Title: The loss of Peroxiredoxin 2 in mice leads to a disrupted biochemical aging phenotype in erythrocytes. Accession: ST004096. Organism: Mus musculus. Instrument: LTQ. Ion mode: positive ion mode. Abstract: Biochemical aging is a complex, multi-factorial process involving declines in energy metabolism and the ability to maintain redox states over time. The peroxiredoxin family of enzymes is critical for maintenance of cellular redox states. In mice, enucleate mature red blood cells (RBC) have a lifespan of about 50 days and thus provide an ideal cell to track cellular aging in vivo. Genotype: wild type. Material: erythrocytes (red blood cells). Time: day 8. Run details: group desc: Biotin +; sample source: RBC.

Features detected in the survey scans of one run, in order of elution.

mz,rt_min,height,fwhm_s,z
334.4,5.78,1.7e4,4,-
219.1,5.78,1.7e4,9,-
663.3,5.78,8.7e4,4,1
445.4,5.78,7.5e4,2,-
344.1,5.78,6.5e4,4,-
386.1,5.78,5.7e4,4,-
679.6,5.78,3.9e4,14,-
904.5,5.78,3.7e4,8,-
862.0,5.78,2.9e4,3,-
665.3,5.78,2.8e4,7,-
243.2,5.78,2.2e4,9,-
537.7,5.78,2.0e4,3,-
253.2,5.78,1.9e4,3,-
137.1,5.78,1.6e4,5,-
292.2,5.78,1.6e4,3,-
293.2,5.78,1.4e4,4,-
601.3,5.78,1.3e4,4,-
678.5,5.79,4.3e4,2,-
858.2,5.79,4.2e4,8,-
160.3,5.79,3.7e4,13,-
124.2,5.79,3.4e4,4,-
437.2,5.79,3.2e4,7,-
163.2,5.79,2.3e4,14,-
469.3,5.79,2.2e4,4,-
523.4,5.79,1.5e4,6,-
894.2,5.79,1.4e4,4,-
842.5,5.80,4.3e4,3,-
468.2,5.80,3.4e4,2,-
874.5,5.80,3.4e4,15,1
214.2,5.80,1.9e4,10,-
887.9,5.80,1.6e4,3,-
226.3,5.80,1.4e4,5,-
890.5,5.80,1.3e4,3,-
467.2,5.80,6.0e4,3,-
114.2,5.80,3.6e4,17,-
215.2,5.80,3.0e4,11,-
235.1,5.80,2.7e4,7,-
342.3,5.80,2.1e4,9,-
918.2,5.80,1.8e4,2,-
118.2,5.80,1.2e4,4,-
